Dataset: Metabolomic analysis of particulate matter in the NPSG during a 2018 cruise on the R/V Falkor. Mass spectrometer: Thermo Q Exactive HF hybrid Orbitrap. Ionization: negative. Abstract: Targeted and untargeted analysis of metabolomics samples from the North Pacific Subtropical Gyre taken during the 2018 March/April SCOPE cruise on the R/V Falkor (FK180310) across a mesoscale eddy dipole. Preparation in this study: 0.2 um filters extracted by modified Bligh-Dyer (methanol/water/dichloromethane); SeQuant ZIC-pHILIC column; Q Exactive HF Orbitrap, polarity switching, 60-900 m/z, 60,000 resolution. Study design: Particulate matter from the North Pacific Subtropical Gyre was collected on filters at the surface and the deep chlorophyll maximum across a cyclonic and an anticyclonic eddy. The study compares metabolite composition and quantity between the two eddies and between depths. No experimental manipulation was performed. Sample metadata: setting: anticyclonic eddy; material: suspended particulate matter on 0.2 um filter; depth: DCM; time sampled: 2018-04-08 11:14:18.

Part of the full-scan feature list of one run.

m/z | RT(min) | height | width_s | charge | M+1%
258.874 | 13.61 | 2.1e5 | 20 | - | -
101.060 | 13.61 | 1.8e5 | 42 | - | -
96.714 | 13.63 | 5.7e5 | 7 | - | -
61.017 | 13.63 | 3.8e5 | 18 | - | -
60.947 | 13.63 | 3.7e5 | 21 | - | -
99.044 | 13.63 | 1.9e5 | 6 | - | -
120.056 | 13.64 | 6.7e5 | 6 | - | -
130.040 | 13.64 | 5.5e5 | 21 | - | -
274.888 | 13.64 | 2.2e5 | 19 | - | -
256.877 | 13.66 | 4.9e5 | 34 | - | -
60.870 | 13.67 | 6.4e5 | 4 | - | -
116.933 | 13.67 | 1.6e5 | 117 | - | -
84.008 | 13.67 | 1.2e5 | 10 | - | -
257.878 | 13.69 | 1.8e5 | 17 | - | -
103.998 | 13.70 | 3.5e5 | 31 | - | -
157.123 | 13.70 | 2.6e5 | 71 | - | -
61.009 | 13.70 | 1.4e5 | 6 | - | -
61.027 | 13.72 | 3.3e5 | 41 | - | -
238.879 | 13.72 | 2.9e5 | 24 | - | -
87.044 | 13.73 | 1.9e5 | 22 | - | -
337.835 | 13.73 | 1.9e5 | 16 | - | -
185.082 | 13.73 | 1.6e5 | 23 | - | -
96.910 | 13.75 | 1.6e5 | 21 | - | -
95.979 | 13.75 | 1.6e5 | 17 | - | -
101.023 | 13.75 | 1.2e5 | 67 | - | -
129.018 | 13.76 | 1.7e5 | 39 | - | -
60.974 | 13.76 | 1.5e5 | 37 | - | -
346.872 | 13.76 | 1.5e5 | 22 | - | -
76.969 | 13.78 | 3.0e5 | 121 | - | -
135.970 | 13.78 | 1.9e5 | 48 | - | -
435.801 | 13.78 | 1.5e5 | 9 | - | -
115.075 | 13.79 | 3.2e5 | 76 | - | -
210.908 | 13.79 | 2.1e5 | 22 | - | -
143.107 | 13.79 | 2.0e5 | 29 | - | -
60.870 | 13.81 | 6.6e5 | 7 | - | -
73.028 | 13.81 | 2.3e5 | 21 | - | -
61.009 | 13.81 | 1.7e5 | 17 | - | -
325.849 | 13.81 | 1.6e5 | 12 | - | -
149.994 | 13.81 | 1.2e5 | 16 | - | -
82.029 | 13.82 | 7.0e5 | 5 | - | -
148.051 | 13.82 | 6.6e5 | 5 | - | -
122.035 | 13.82 | 6.4e5 | 4 | - | -
136.051 | 13.82 | 6.3e5 | 6 | - | -
66.009 | 13.82 | 6.2e5 | 8 | - | -
163.062 | 13.82 | 6.0e5 | 5 | - | -
65.997 | 13.82 | 5.4e5 | 6 | - | -
107.024 | 13.82 | 5.2e5 | 4 | - | -
82.040 | 13.82 | 5.0e5 | 4 | - | -
121.051 | 13.82 | 4.8e5 | 4 | - | -
105.045 | 13.82 | 4.3e5 | 7 | - | -
108.019 | 13.82 | 4.1e5 | 8 | - | -
110.035 | 13.82 | 4.0e5 | 7 | - | -
121.040 | 13.82 | 3.2e5 | 8 | - | -
124.051 | 13.82 | 3.0e5 | 17 | - | -
147.067 | 13.82 | 3.0e5 | 11 | - | -
111.019 | 13.82 | 2.6e5 | 5 | - | -
111.055 | 13.82 | 2.6e5 | 13 | - | -
162.067 | 13.82 | 2.5e5 | 16 | - | -
99.019 | 13.82 | 2.4e5 | 15 | - | -
227.349 | 13.82 | 2.0e5 | 13 | - | -
125.035 | 13.82 | 2.0e5 | 10 | - | -
177.077 | 13.82 | 2.0e5 | 12 | - | -
114.019 | 13.82 | 1.4e5 | 25 | - | -
117.018 | 13.84 | 1.7e5 | 14 | - | -
75.008 | 13.85 | 1.9e5 | 41 | - | -
187.097 | 13.85 | 8.1e4 | 11 | - | -
61.027 | 13.87 | 2.5e5 | 8 | - | -
277.130 | 13.88 | 1.9e5 | 87 | - | -
249.970 | 13.88 | 1.7e5 | 227 | - | -
196.885 | 13.88 | 1.3e5 | 14 | - | -
176.932 | 13.90 | 3.6e5 | 16 | - | -
143.070 | 13.90 | 1.6e5 | 12 | - | -
289.129 | 13.90 | 9.2e4 | 16 | - | -
213.073 | 13.91 | 7.9e4 | 7 | - | -
131.035 | 13.93 | 4.7e5 | 9 | - | -
146.035 | 13.93 | 8.0e4 | 6 | - | -
61.009 | 13.96 | 1.6e5 | 33 | - | -
97.065 | 13.97 | 8.5e4 | 6 | - | -
93.008 | 13.99 | 3.4e5 | 7 | - | -
157.015 | 13.99 | 9.1e4 | 21 | - | -
148.051 | 14.02 | 5.6e5 | 14 | - | -
194.930 | 14.02 | 3.5e5 | 30 | - | -
95.024 | 14.02 | 3.1e5 | 6 | - | -
150.066 | 14.02 | 3.1e5 | 14 | - | -
124.051 | 14.02 | 2.2e5 | 4 | - | -
121.040 | 14.02 | 2.1e5 | 6 | - | -
146.071 | 14.02 | 1.8e5 | 21 | - | -
152.046 | 14.02 | 1.5e5 | 14 | - | -
165.078 | 14.02 | 1.1e5 | 5 | - | -
123.019 | 14.02 | 1.1e5 | 7 | - | -
113.060 | 14.02 | 9.0e4 | 13 | - | -
119.024 | 14.04 | 9.0e4 | 9 | - | -
80.011 | 14.05 | 7.9e4 | 8 | - | -
74.024 | 14.07 | 1.7e5 | 11 | - | -
128.967 | 14.08 | 1.7e5 | 17 | - | -
273.135 | 14.10 | 9.3e4 | 17 | - | -
205.072 | 14.11 | 2.3e5 | 16 | - | -
166.061 | 14.11 | 8.3e4 | 7 | - | -
60.967 | 14.13 | 6.0e5 | 5 | - | -
60.870 | 14.13 | 5.0e5 | 10 | - | -
